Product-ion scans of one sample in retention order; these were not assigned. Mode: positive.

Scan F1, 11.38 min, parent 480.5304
140.142 / 25 | 144.154 / 23 | 159.917 / 19 | 182.194 / 19
250.091 / 19 | 256.262 / 100 | 257.266 / 30 | 289.170 / 24
299.715 / 21 | 327.184 / 19 | 352.155 / 20 | 355.378 / 19
411.228 / 20 | 413.258 / 25 | 433.283 / 22 | 433.333 / 29
434.473 / 19 | 441.296 / 89 | 442.302 / 73 | 445.796 / 19
461.289 / 20 | 476.707 / 22 | 477.230 / 19 | 477.763 / 20
478.278 / 20 | 478.313 / 39 | 478.505 / 22 | 478.784 / 19

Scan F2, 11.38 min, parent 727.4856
122.094 / 66 | 180.009 / 81 | 180.987 / 81 | 181.089 / 63
227.956 / 67 | 243.939 / 61 | 332.243 / 74 | 404.334 / 60
418.331 / 60 | 420.814 / 63 | 430.904 / 87 | 438.848 / 70
454.944 / 66 | 456.845 / 100 | 465.128 / 70 | 492.558 / 60
498.894 / 71 | 527.872 / 60 | 552.502 / 63 | 584.895 / 80
641.419 / 64 | 642.523 / 64 | 663.451 / 91 | 690.970 / 69
703.482 / 66 | 723.480 / 69 | 724.364 / 64 | 724.519 / 63

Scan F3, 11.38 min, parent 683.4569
127.036 / 45 | 163.140 / 60 | 173.081 / 42 | 226.957 / 100
243.942 / 43 | 254.952 / 48 | 296.269 / 48 | 351.121 / 53
365.245 / 44 | 371.264 / 53 | 392.197 / 51 | 418.991 / 43
474.428 / 47 | 482.779 / 53 | 487.355 / 54 | 501.330 / 45
511.508 / 49 | 543.366 / 51 | 547.945 / 53 | 550.474 / 90
557.316 / 45 | 559.305 / 44 | 606.416 / 47 | 616.351 / 66
619.417 / 47 | 651.936 / 44 | 681.263 / 45 | 681.436 / 65

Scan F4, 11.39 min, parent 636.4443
97.106 / 14 | 109.086 / 17 | 158.020 / 14 | 158.965 / 91
186.904 / 14 | 226.952 / 35 | 227.954 / 25 | 228.973 / 12
261.132 / 16 | 265.964 / 14 | 282.290 / 15 | 294.937 / 26
311.300 / 15 | 345.239 / 14 | 349.177 / 13 | 362.926 / 47
430.914 / 100 | 431.921 / 12 | 438.224 / 19 | 498.909 / 15
499.909 / 12 | 568.896 / 13 | 569.298 / 36 | 569.332 / 27
570.359 / 16 | 572.457 / 13 | 634.409 / 27 | 634.454 / 17

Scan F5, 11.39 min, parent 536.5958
129.994 / 21 | 131.006 / 26 | 142.939 / 35 | 158.965 / 29
188.103 / 29 | 226.949 / 29 | 245.886 / 24 | 256.264 / 23
265.962 / 100 | 268.309 / 31 | 271.111 / 22 | 284.294 / 76
294.282 / 22 | 299.071 / 24 | 352.812 / 27 | 425.218 / 29
430.903 / 37 | 453.787 / 22 | 469.362 / 21 | 470.341 / 30
471.403 / 22 | 511.342 / 23 | 516.508 / 22 | 521.540 / 22
533.358 / 41 | 533.551 / 21 | 534.224 / 21 | 534.453 / 21

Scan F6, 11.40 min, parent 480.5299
141.168 / 25 | 204.102 / 21 | 228.234 / 43 | 242.283 / 17
242.927 / 18 | 255.117 / 19 | 256.264 / 87 | 257.267 / 18
258.287 / 19 | 261.128 / 22 | 282.113 / 21 | 284.292 / 31
285.301 / 19 | 287.146 / 18 | 316.272 / 19 | 328.366 / 21
401.290 / 19 | 411.730 / 27 | 421.769 / 19 | 439.490 / 23
441.296 / 100 | 442.297 / 63 | 443.298 / 20 | 451.233 / 18
477.152 / 19 | 477.231 / 18 | 477.278 / 25 | 478.237 / 19

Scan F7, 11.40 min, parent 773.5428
97.027 / 10 | 129.985 / 10 | 158.966 / 20 | 185.039 / 11
212.205 / 10 | 226.950 / 72 | 243.948 / 11 | 265.957 / 11
300.969 / 10 | 362.922 / 13 | 430.910 / 28 | 469.276 / 23
470.276 / 17 | 497.317 / 11 | 498.302 / 16 | 498.903 / 19
545.297 / 16 | 547.251 / 10 | 566.890 / 20 | 569.309 / 10
577.257 / 10 | 634.880 / 19 | 636.437 / 12 | 637.433 / 11
704.390 / 13 | 762.398 / 10 | 771.406 / 10 | 771.488 / 100

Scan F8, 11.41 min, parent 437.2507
82.041 / 59 | 141.161 / 80 | 184.889 / 56 | 226.960 / 72
252.875 / 67 | 293.272 / 74 | 305.173 / 66 | 320.863 / 57
321.875 / 72 | 366.329 / 67 | 374.261 / 70 | 377.266 / 74
379.244 / 62 | 434.290 / 48 | 435.197 / 100 | 435.280 / 57

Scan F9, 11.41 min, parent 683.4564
147.071 / 50 | 151.083 / 51 | 169.080 / 48 | 188.138 / 44
189.084 / 42 | 226.950 / 43 | 311.298 / 47 | 313.176 / 45
341.018 / 47 | 352.823 / 52 | 355.074 / 51 | 355.130 / 43
359.030 / 48 | 377.974 / 53 | 418.038 / 52 | 430.082 / 67
449.910 / 44 | 496.261 / 48 | 550.464 / 44 | 594.337 / 51
597.398 / 46 | 601.286 / 45 | 614.352 / 100 | 643.406 / 48
665.368 / 51 | 669.579 / 45 | 681.378 / 84 | 681.441 / 48

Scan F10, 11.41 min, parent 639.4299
122.101 / 27 | 233.990 / 23 | 266.966 / 19 | 294.941 / 19
311.301 / 17 | 332.305 / 18 | 334.813 / 23 | 338.230 / 17
355.190 / 16 | 363.915 / 17 | 396.215 / 19 | 405.932 / 17
431.917 / 23 | 436.944 / 21 | 447.743 / 18 | 478.468 / 16
517.326 / 17 | 522.613 / 27 | 535.301 / 19 | 569.311 / 67
570.304 / 21 | 575.284 / 17 | 620.394 / 19 | 636.419 / 91
636.926 / 27 | 637.102 / 18 | 637.373 / 17 | 637.421 / 100

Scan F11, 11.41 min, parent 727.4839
143.085 / 53 | 185.893 / 56 | 200.953 / 55 | 202.012 / 43
235.061 / 45 | 256.958 / 49 | 270.175 / 51 | 298.262 / 55
303.149 / 48 | 313.207 / 47 | 320.858 / 47 | 362.925 / 45
387.035 / 42 | 430.917 / 100 | 456.499 / 46 | 464.515 / 46
503.465 / 44 | 522.604 / 48 | 553.143 / 43 | 558.308 / 47
639.173 / 46 | 684.425 / 47 | 684.592 / 54 | 685.426 / 74
686.454 / 61 | 725.408 / 59 | 725.488 / 59 | 725.538 / 47

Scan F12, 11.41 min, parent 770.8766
133.101 / 21 | 158.023 / 27 | 158.965 / 22 | 211.208 / 22
226.949 / 94 | 265.963 / 22 | 285.236 / 34 | 285.869 / 24
328.070 / 21 | 337.096 / 23 | 362.923 / 60 | 363.004 / 22
430.911 / 100 | 448.915 / 24 | 469.276 / 93 | 496.319 / 27
497.310 / 30 | 498.898 / 66 | 525.278 / 26 | 541.396 / 22
545.303 / 22 | 634.875 / 32 | 636.421 / 59 | 637.438 / 23
702.622 / 21 | 704.426 / 22 | 767.627 / 21 | 768.418 / 22

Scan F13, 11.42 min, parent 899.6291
178.004 / 31 | 226.951 / 100 | 239.998 / 33 | 281.201 / 37
292.972 / 34 | 330.226 / 31 | 352.797 / 31 | 379.914 / 31
430.911 / 44 | 469.363 / 42 | 494.562 / 79 | 508.582 / 44
522.601 / 46 | 529.973 / 31 | 545.330 / 32 | 566.898 / 54
595.381 / 67 | 675.353 / 39 | 760.712 / 34 | 764.562 / 76
765.567 / 81 | 787.467 / 85 | 787.548 / 34 | 788.465 / 54
832.479 / 36 | 835.641 / 30 | 897.653 / 43 | 897.706 / 38

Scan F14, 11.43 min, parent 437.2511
165.016 / 56 | 184.889 / 89 | 228.224 / 41 | 242.282 / 55
252.005 / 52 | 252.876 / 42 | 270.322 / 47 | 276.168 / 57
294.142 / 48 | 305.096 / 43 | 309.191 / 51 | 318.207 / 44
320.863 / 77 | 375.285 / 38 | 391.192 / 38 | 393.305 / 44
395.364 / 42 | 406.196 / 40 | 434.207 / 100 | 434.281 / 97
434.394 / 85 | 435.153 / 49 | 435.217 / 68 | 435.285 / 48

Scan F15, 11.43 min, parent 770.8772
158.963 / 41 | 200.972 / 16 | 226.952 / 100 | 227.948 / 15
228.958 / 17 | 229.102 / 14 | 239.234 / 14 | 285.240 / 23
335.214 / 13 | 388.849 / 13 | 430.911 / 57 | 453.294 / 17
469.282 / 18 | 498.898 / 42 | 545.312 / 43 | 563.837 / 14
566.890 / 40 | 618.403 / 14 | 632.423 / 16 | 634.431 / 18
634.872 / 23 | 636.421 / 24 | 639.409 / 14 | 702.854 / 22
704.388 / 13 | 705.135 / 14 | 767.528 / 21 | 768.589 / 13

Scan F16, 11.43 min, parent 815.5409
155.107 / 49 | 200.950 / 44 | 226.948 / 73 | 251.087 / 44
260.229 / 52 | 350.208 / 42 | 354.253 / 48 | 401.952 / 44
407.340 / 42 | 437.198 / 45 | 469.370 / 50 | 469.918 / 64
533.258 / 45 | 541.220 / 48 | 544.930 / 53 | 560.591 / 52
566.885 / 49 | 585.005 / 45 | 596.415 / 43 | 611.100 / 56
669.471 / 48 | 675.282 / 47 | 684.925 / 43 | 749.504 / 60
751.496 / 43 | 785.607 / 45 | 811.750 / 50 | 813.544 / 100

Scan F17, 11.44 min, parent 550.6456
111.116 / 42 | 142.163 / 49 | 197.819 / 42 | 214.076 / 41
250.885 / 39 | 255.286 / 42 | 256.262 / 74 | 268.291 / 40
273.143 / 49 | 276.274 / 60 | 282.315 / 58 | 284.330 / 42
298.348 / 45 | 386.213 / 55 | 425.196 / 40 | 459.514 / 40
464.527 / 45 | 481.261 / 100 | 482.269 / 95 | 493.556 / 54
494.556 / 40 | 503.246 / 63 | 505.400 / 43 | 509.546 / 40
534.557 / 45 | 534.933 / 40 | 547.378 / 43 | 548.430 / 40

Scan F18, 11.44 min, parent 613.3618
122.096 / 47 | 136.111 / 59 | 151.142 / 59 | 208.892 / 48
221.083 / 52 | 221.189 / 48 | 226.953 / 88 | 268.966 / 46
281.044 / 72 | 288.132 / 49 | 299.056 / 91 | 306.251 / 56
307.297 / 47 | 313.274 / 47 | 327.962 / 56 | 356.073 / 49
362.926 / 53 | 431.900 / 58 | 439.382 / 47 | 470.474 / 51
514.466 / 55 | 554.951 / 62 | 593.454 / 48 | 609.683 / 65
610.193 / 47 | 610.436 / 59 | 610.475 / 100 | 611.445 / 54

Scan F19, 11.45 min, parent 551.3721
197.081 / 35 | 198.994 / 31 | 213.113 / 34 | 215.090 / 37
226.959 / 43 | 236.962 / 40 | 256.270 / 31 | 258.079 / 29
259.113 / 39 | 268.311 / 30 | 282.311 / 37 | 298.347 / 31
345.054 / 31 | 397.226 / 34 | 467.213 / 32 | 470.959 / 36
477.768 / 32 | 481.254 / 100 | 482.263 / 34 | 486.402 / 31
492.699 / 37 | 503.236 / 34 | 509.561 / 34 | 518.466 / 30
536.504 / 42 | 537.500 / 30 | 549.354 / 47 | 549.844 / 31

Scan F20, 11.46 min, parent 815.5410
132.988 / 53 | 136.053 / 45 | 185.134 / 44 | 226.952 / 100
265.962 / 47 | 271.079 / 41 | 271.121 / 48 | 271.187 / 52
297.092 / 46 | 316.223 / 46 | 320.854 / 43 | 353.190 / 41
382.398 / 43 | 422.993 / 42 | 430.914 / 43 | 469.327 / 50
471.434 / 48 | 498.850 / 42 | 498.911 / 47 | 507.331 / 55
521.386 / 44 | 538.853 / 43 | 546.033 / 49 | 566.881 / 52
634.438 / 47 | 676.856 / 42 | 751.531 / 43 | 812.592 / 58

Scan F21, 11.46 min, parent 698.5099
99.037 / 24 | 123.110 / 24 | 147.980 / 19 | 158.963 / 81
159.968 / 19 | 181.049 / 22 | 226.953 / 100 | 283.251 / 20
285.997 / 18 | 305.156 / 22 | 311.297 / 20 | 346.020 / 20
351.319 / 21 | 355.198 / 29 | 362.919 / 33 | 402.943 / 22
430.919 / 36 | 469.262 / 29 | 469.323 / 20 | 496.328 / 24
499.855 / 18 | 561.214 / 21 | 562.484 / 30 | 566.891 / 32
635.466 / 25 | 689.757 / 20 | 695.986 / 23 | 696.651 / 27

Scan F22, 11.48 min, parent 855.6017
158.959 / 59 | 226.951 / 100 | 242.917 / 38 | 272.989 / 60
294.931 / 40 | 313.197 / 50 | 331.233 / 49 | 336.929 / 38
337.203 / 47 | 363.932 / 48 | 389.196 / 41 | 401.953 / 60
441.298 / 62 | 442.299 / 42 | 469.326 / 41 | 494.557 / 45
498.904 / 45 | 527.873 / 37 | 535.270 / 56 | 550.479 / 37
586.519 / 38 | 702.863 / 45 | 752.960 / 47 | 806.480 / 39
824.370 / 56 | 851.812 / 56 | 852.784 / 50 | 853.649 / 44

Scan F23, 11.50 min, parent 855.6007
127.000 / 20 | 158.967 / 55 | 217.083 / 23 | 226.949 / 37
243.933 / 19 | 247.208 / 24 | 362.941 / 23 | 372.323 / 22
430.896 / 24 | 430.925 / 20 | 548.957 / 23 | 551.357 / 34
552.360 / 36 | 583.899 / 23 | 613.317 / 20 | 631.318 / 66
632.320 / 23 | 648.420 / 20 | 650.859 / 21 | 702.857 / 33
722.544 / 22 | 743.441 / 100 | 744.454 / 29 | 746.459 / 22
852.575 / 20 | 853.172 / 26 | 853.525 / 29 | 853.581 / 24

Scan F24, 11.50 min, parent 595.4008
121.100 / 36 | 155.072 / 32 | 158.963 / 40 | 177.113 / 35
179.036 / 31 | 226.948 / 48 | 254.092 / 32 | 254.241 / 29
255.061 / 31 | 268.301 / 54 | 282.315 / 37 | 306.280 / 31
310.312 / 36 | 354.246 / 30 | 362.917 / 54 | 388.863 / 39
422.874 / 28 | 460.878 / 31 | 492.548 / 48 | 525.292 / 100
526.294 / 54 | 538.578 / 29 | 547.275 / 30 | 592.021 / 37
592.471 / 31 | 592.525 / 29 | 593.374 / 50 | 593.514 / 29

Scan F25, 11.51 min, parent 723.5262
142.938 / 26 | 143.071 / 26 | 174.112 / 22 | 211.197 / 25
226.948 / 95 | 232.999 / 24 | 243.088 / 26 | 244.092 / 23
250.866 / 22 | 284.811 / 22 | 299.133 / 26 | 315.883 / 22
377.235 / 28 | 421.190 / 28 | 430.909 / 37 | 464.764 / 24
469.279 / 84 | 470.274 / 22 | 495.284 / 38 | 530.262 / 23
583.880 / 24 | 587.483 / 23 | 685.438 / 100 | 719.413 / 28
719.816 / 35 | 721.521 / 25 | 721.719 / 34 | 721.828 / 48

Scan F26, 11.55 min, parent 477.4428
107.960 / 21 | 192.109 / 21 | 207.101 / 21 | 217.144 / 20
221.139 / 25 | 228.234 / 33 | 251.084 / 21 | 256.264 / 62
284.283 / 22 | 284.314 / 24 | 292.877 / 22 | 297.212 / 28
310.978 / 21 | 326.335 / 22 | 338.380 / 24 | 341.183 / 21
352.360 / 22 | 368.408 / 27 | 397.266 / 23 | 403.394 / 21
406.132 / 26 | 431.352 / 27 | 441.236 / 20 | 441.301 / 22
459.287 / 20 | 474.759 / 29 | 475.414 / 100 | 475.795 / 24

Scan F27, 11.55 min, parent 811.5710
141.126 / 28 | 197.975 / 32 | 215.125 / 29 | 226.951 / 89
228.952 / 29 | 324.099 / 29 | 327.001 / 27 | 332.251 / 29
341.010 / 30 | 426.273 / 26 | 431.917 / 26 | 437.290 / 29
469.911 / 35 | 482.359 / 27 | 489.322 / 27 | 507.324 / 52
508.330 / 32 | 521.286 / 34 | 537.909 / 54 | 582.884 / 28
587.304 / 40 | 590.307 / 26 | 699.418 / 100 | 700.413 / 52
791.549 / 35 | 809.499 / 45 | 809.607 / 32 | 810.015 / 28

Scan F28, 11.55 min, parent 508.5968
117.067 / 61 | 119.013 / 69 | 155.070 / 64 | 201.032 / 61
215.087 / 68 | 218.922 / 56 | 219.803 / 88 | 226.963 / 59
227.125 / 63 | 243.125 / 60 | 261.998 / 55 | 265.965 / 61
306.914 / 61 | 365.290 / 64 | 384.201 / 56 | 407.200 / 64
437.238 / 57 | 438.250 / 63 | 441.297 / 72 | 442.298 / 56
445.665 / 68 | 470.317 / 76 | 474.480 / 63 | 491.247 / 57
492.553 / 55 | 494.474 / 65 | 506.305 / 80 | 506.558 / 100

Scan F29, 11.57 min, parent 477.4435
108.082 / 24 | 116.106 / 24 | 149.021 / 22 | 169.196 / 22
210.076 / 23 | 243.945 / 20 | 255.772 / 24 | 256.261 / 87
257.260 / 27 | 262.142 / 20 | 271.977 / 20 | 284.300 / 22
293.180 / 20 | 297.352 / 25 | 298.310 / 20 | 312.320 / 20
330.103 / 20 | 352.147 / 23 | 407.216 / 33 | 431.350 / 47
432.357 / 28 | 432.454 / 22 | 433.298 / 20 | 474.338 / 32
475.105 / 23 | 475.294 / 40 | 475.411 / 100 | 475.803 / 21

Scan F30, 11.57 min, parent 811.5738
150.128 / 14 | 158.964 / 13 | 226.952 / 22 | 227.097 / 13
233.014 / 13 | 243.091 / 15 | 265.961 / 44 | 270.990 / 15
303.149 / 13 | 427.161 / 13 | 430.907 / 13 | 445.291 / 19
446.295 / 13 | 469.915 / 32 | 477.437 / 14 | 507.324 / 27
508.334 / 27 | 531.227 / 14 | 569.277 / 28 | 570.311 / 13
587.295 / 59 | 588.303 / 21 | 644.587 / 14 | 699.421 / 100
700.429 / 32 | 701.437 / 13 | 749.504 / 16 | 809.584 / 17

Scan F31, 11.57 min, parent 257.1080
174.109 / 87 | 185.042 / 100 | 195.122 / 85 | 255.063 / 73

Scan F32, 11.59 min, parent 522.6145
139.111 / 9 | 142.937 / 8 | 215.131 / 9 | 218.922 / 8
226.947 / 13 | 261.131 / 14 | 270.311 / 16 | 271.313 / 8
295.071 / 8 | 324.146 / 8 | 397.146 / 9 | 420.250 / 9
441.289 / 10 | 450.941 / 8 | 455.321 / 12 | 456.310 / 15
471.891 / 8 | 477.489 / 8 | 480.512 / 100 | 481.515 / 11
485.165 / 8 | 486.805 / 13 | 503.308 / 11 | 505.465 / 14
519.374 / 15 | 520.276 / 8 | 520.473 / 11 | 520.577 / 35

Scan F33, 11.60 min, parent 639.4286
122.094 / 56 | 173.099 / 59 | 225.107 / 59 | 226.951 / 100
237.216 / 51 | 244.122 / 54 | 265.961 / 73 | 276.148 / 55
284.286 / 82 | 311.301 / 66 | 336.925 / 53 | 359.878 / 55
362.924 / 94 | 363.924 / 59 | 364.932 / 94 | 372.169 / 55
401.932 / 54 | 413.286 / 62 | 424.217 / 59 | 437.235 / 54
493.538 / 50 | 494.458 / 50 | 507.137 / 55 | 554.308 / 55
569.317 / 98 | 636.426 / 78 | 636.601 / 62 | 637.385 / 96

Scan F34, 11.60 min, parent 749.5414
68.044 / 20 | 178.165 / 19 | 195.024 / 17 | 200.950 / 33
212.036 / 20 | 226.952 / 21 | 270.198 / 20 | 272.256 / 17
295.967 / 18 | 311.270 / 18 | 333.241 / 20 | 446.274 / 18
495.286 / 78 | 496.303 / 32 | 590.703 / 18 | 613.390 / 20
669.182 / 22 | 673.881 / 19 | 692.807 / 18 | 710.377 / 25
711.381 / 22 | 745.406 / 19 | 746.521 / 22 | 746.624 / 33
746.846 / 100 | 747.418 / 18 | 747.543 / 26 | 747.848 / 54

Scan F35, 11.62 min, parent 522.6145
155.188 / 8 | 270.316 / 27 | 317.909 / 10 | 320.866 / 15
385.232 / 11 | 388.852 / 16 | 455.313 / 13 | 464.534 / 8
479.025 / 8 | 480.512 / 100 | 481.520 / 19 | 503.302 / 9
504.477 / 11 | 519.229 / 9 | 519.323 / 15 | 519.544 / 9
520.582 / 16 | 520.784 / 9

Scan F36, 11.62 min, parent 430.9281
90.976 / 13 | 141.123 / 8 | 144.096 / 8 | 158.025 / 6
158.963 / 26 | 159.973 / 8 | 176.168 / 7 | 177.105 / 7
223.135 / 7 | 226.891 / 7 | 226.952 / 100 | 227.955 / 8
243.116 / 6 | 257.938 / 9 | 294.934 / 9 | 318.864 / 6
320.875 / 6 | 362.926 / 9 | 371.256 / 7 | 372.173 / 8
386.937 / 8 | 393.305 / 7 | 411.714 / 7 | 428.284 / 11
428.725 / 8 | 429.223 / 13 | 429.281 / 6 | 429.317 / 37

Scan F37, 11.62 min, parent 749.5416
121.102 / 32 | 158.965 / 22 | 165.059 / 19 | 213.171 / 21
226.954 / 47 | 227.199 / 21 | 285.244 / 28 | 310.869 / 21
327.080 / 20 | 381.199 / 23 | 430.907 / 33 | 466.279 / 21
469.274 / 50 | 470.288 / 21 | 477.424 / 22 | 495.290 / 42
521.306 / 58 | 536.254 / 23 | 579.420 / 22 | 594.507 / 23
595.521 / 21 | 683.435 / 55 | 709.377 / 25 | 745.550 / 22
746.587 / 20 | 746.844 / 100 | 747.474 / 31 | 747.845 / 35

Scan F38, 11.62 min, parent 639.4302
123.103 / 28 | 149.132 / 27 | 158.965 / 28 | 161.021 / 33
203.971 / 24 | 226.949 / 44 | 282.079 / 25 | 284.303 / 24
347.164 / 25 | 410.197 / 24 | 450.311 / 24 | 481.271 / 25
502.478 / 27 | 523.305 / 25 | 524.348 / 29 | 552.342 / 25
566.889 / 24 | 569.317 / 100 | 571.324 / 36 | 571.427 / 25
573.843 / 30 | 574.477 / 38 | 606.930 / 34 | 636.609 / 27
637.429 / 35 | 637.599 / 34 | 637.639 / 35 | 637.770 / 28

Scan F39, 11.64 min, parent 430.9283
115.080 / 6 | 135.103 / 5 | 145.032 / 5 | 149.029 / 5
158.965 / 15 | 175.095 / 5 | 182.893 / 5 | 226.952 / 100
227.952 / 10 | 228.952 / 5 | 229.955 / 5 | 247.132 / 5
251.178 / 6 | 261.131 / 5 | 265.968 / 8 | 294.938 / 8
320.864 / 6 | 334.034 / 4 | 361.137 / 5 | 362.919 / 5
363.178 / 6 | 385.298 / 5 | 390.979 / 5 | 415.261 / 11
428.226 / 4 | 429.165 / 9 | 429.214 / 4 | 429.314 / 22

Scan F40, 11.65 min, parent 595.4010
157.046 / 28 | 185.885 / 26 | 217.103 / 37 | 226.950 / 100
243.122 / 28 | 282.313 / 47 | 294.936 / 53 | 296.323 / 28
337.228 / 35 | 342.191 / 30 | 363.926 / 31 | 383.257 / 26
397.420 / 34 | 456.847 / 36 | 492.539 / 33 | 508.537 / 26
509.272 / 26 | 515.548 / 29 | 525.288 / 49 | 529.368 / 26
535.259 / 31 | 538.584 / 45 | 547.265 / 39 | 558.541 / 32
578.496 / 29 | 592.407 / 35 | 593.350 / 34 | 593.481 / 30

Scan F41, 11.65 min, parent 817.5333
158.965 / 10 | 226.950 / 18 | 256.126 / 9 | 299.077 / 11
313.182 / 11 | 325.207 / 9 | 337.198 / 10 | 340.161 / 11
343.248 / 11 | 385.243 / 9 | 413.266 / 10 | 456.834 / 10
469.279 / 40 | 470.284 / 15 | 486.195 / 9 | 497.312 / 9
535.268 / 11 | 609.448 / 9 | 645.275 / 9 | 682.551 / 10
700.402 / 10 | 749.513 / 100 | 750.516 / 51 | 751.530 / 20
752.525 / 15 | 813.555 / 12 | 814.724 / 11 | 815.509 / 72

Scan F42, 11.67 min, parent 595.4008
142.942 / 32 | 155.077 / 43 | 163.147 / 28 | 184.889 / 66
184.980 / 29 | 205.096 / 29 | 226.950 / 100 | 254.282 / 51
255.299 / 39 | 268.290 / 33 | 282.324 / 48 | 283.316 / 31
320.863 / 44 | 349.181 / 32 | 362.928 / 33 | 430.926 / 33
456.839 / 40 | 464.515 / 36 | 493.552 / 45 | 512.445 / 32
525.287 / 68 | 539.629 / 29 | 552.497 / 34 | 562.874 / 30
578.429 / 40 | 579.530 / 33 | 592.510 / 29 | 593.368 / 41

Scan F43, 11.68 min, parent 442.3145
141.121 / 49 | 189.084 / 48 | 217.104 / 45 | 237.050 / 43
246.988 / 37 | 273.097 / 44 | 275.110 / 36 | 283.160 / 41
299.164 / 44 | 315.166 / 31 | 323.881 / 49 | 326.799 / 36
353.309 / 42 | 393.198 / 45 | 399.255 / 35 | 399.323 / 52
425.230 / 41 | 427.243 / 37 | 429.274 / 46 | 439.235 / 42
439.340 / 36 | 439.501 / 100

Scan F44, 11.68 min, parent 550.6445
105.068 / 38 | 151.968 / 38 | 156.075 / 42 | 173.079 / 48
201.071 / 41 | 232.097 / 61 | 235.273 / 59 | 236.233 / 43
254.301 / 39 | 264.264 / 45 | 265.959 / 38 | 266.962 / 45
267.278 / 40 | 269.302 / 38 | 276.092 / 41 | 282.317 / 69
467.165 / 39 | 481.265 / 100 | 482.257 / 96 | 482.523 / 40
488.511 / 39 | 492.548 / 57 | 498.249 / 42 | 508.558 / 47
519.823 / 56 | 548.446 / 44 | 548.568 / 78 | 548.857 / 56

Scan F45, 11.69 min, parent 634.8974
129.985 / 10 | 138.102 / 11 | 149.096 / 9 | 158.964 / 50
159.968 / 10 | 215.050 / 10 | 226.951 / 100 | 315.172 / 12
357.170 / 12 | 362.927 / 73 | 363.921 / 13 | 373.276 / 9
430.912 / 60 | 450.320 / 9 | 558.896 / 9 | 559.287 / 11
559.422 / 10 | 564.492 / 21 | 565.491 / 14 | 569.316 / 38
570.317 / 21 | 581.439 / 10 | 586.947 / 12 | 601.359 / 10
631.308 / 10 | 632.566 / 14 | 633.273 / 11 | 633.376 / 16

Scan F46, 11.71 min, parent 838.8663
158.965 / 19 | 197.973 / 13 | 226.951 / 100 | 265.962 / 15
266.979 / 8 | 270.976 / 8 | 294.941 / 10 | 298.861 / 10
362.925 / 12 | 364.929 / 9 | 430.909 / 26 | 469.927 / 9
489.911 / 8 | 498.907 / 11 | 534.261 / 11 | 566.888 / 29
567.905 / 13 | 583.908 / 8 | 634.407 / 14 | 634.875 / 19
702.869 / 15 | 705.949 / 8 | 707.420 / 9 | 771.488 / 12
772.479 / 11 | 835.622 / 10 | 836.069 / 9 | 836.590 / 11

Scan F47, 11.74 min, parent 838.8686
80.931 / 12 | 107.071 / 9 | 158.964 / 23 | 173.070 / 11
226.952 / 100 | 234.990 / 10 | 243.964 / 11 | 282.076 / 13
286.024 / 12 | 320.860 / 15 | 362.924 / 22 | 422.240 / 10
430.916 / 20 | 439.148 / 10 | 499.898 / 10 | 566.898 / 21
567.896 / 12 | 631.511 / 10 | 634.885 / 27 | 635.887 / 13
637.464 / 9 | 702.874 / 34 | 771.474 / 20 | 812.759 / 10
835.535 / 12 | 836.610 / 11 | 836.658 / 13 | 837.190 / 18

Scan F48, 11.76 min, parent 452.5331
113.124 / 80 | 149.021 / 69 | 158.957 / 64 | 181.963 / 72
210.120 / 100 | 226.942 / 77 | 237.234 / 69 | 239.271 / 74
242.282 / 67 | 256.974 / 77 | 282.949 / 62 | 300.318 / 87
300.898 / 77 | 301.198 / 82 | 314.999 / 80 | 316.230 / 79
383.106 / 69 | 384.217 / 64 | 385.233 / 72 | 395.431 / 80
413.272 / 95 | 414.275 / 66 | 420.251 / 82 | 449.254 / 84
450.211 / 80 | 450.253 / 72 | 450.451 / 70 | 450.731 / 85

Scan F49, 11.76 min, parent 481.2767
127.038 / 36 | 139.111 / 36 | 142.940 / 40 | 184.896 / 29
210.218 / 36 | 215.082 / 36 | 226.957 / 29 | 228.260 / 28
254.279 / 32 | 273.101 / 39 | 274.135 / 27 | 284.297 / 28
297.895 / 47 | 395.126 / 36 | 400.210 / 28 | 413.287 / 34
420.238 / 48 | 441.296 / 100 | 442.298 / 53 | 443.287 / 33
443.358 / 31 | 444.687 / 33 | 447.066 / 33 | 464.509 / 24
478.181 / 32 | 478.528 / 29 | 479.319 / 31

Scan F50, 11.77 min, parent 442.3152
126.060 / 86 | 129.985 / 74 | 156.110 / 70 | 163.135 / 97
181.070 / 91 | 236.986 / 75 | 259.094 / 100 | 264.979 / 72
271.167 / 70 | 275.114 / 68 | 316.166 / 61 | 355.730 / 95
359.147 / 84 | 371.160 / 63 | 372.165 / 74 | 374.199 / 89
399.255 / 63 | 439.239 / 95 | 439.272 / 70 | 439.344 / 65
439.505 / 49 | 440.237 / 77 | 440.505 / 79

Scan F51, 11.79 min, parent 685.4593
129.990 / 6 | 237.155 / 7 | 245.106 / 8 | 264.138 / 6
265.958 / 10 | 287.008 / 8 | 325.305 / 6 | 339.187 / 6
354.246 / 6 | 362.012 / 6 | 362.929 / 7 | 364.359 / 6
379.907 / 7 | 393.218 / 7 | 417.123 / 7 | 440.346 / 6
466.546 / 6 | 469.922 / 6 | 511.338 / 6 | 534.478 / 7
551.469 / 6 | 571.487 / 6 | 588.298 / 6 | 613.327 / 7
618.402 / 11 | 669.616 / 7 | 682.454 / 7 | 683.432 / 100

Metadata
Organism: Cyanobacteria
Acquired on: maXis
Preparation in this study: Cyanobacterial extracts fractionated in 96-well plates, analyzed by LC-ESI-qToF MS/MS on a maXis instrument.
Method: LC-ESI-qToF MS/MS, maXis
Title: Cyanobacteria
MassIVE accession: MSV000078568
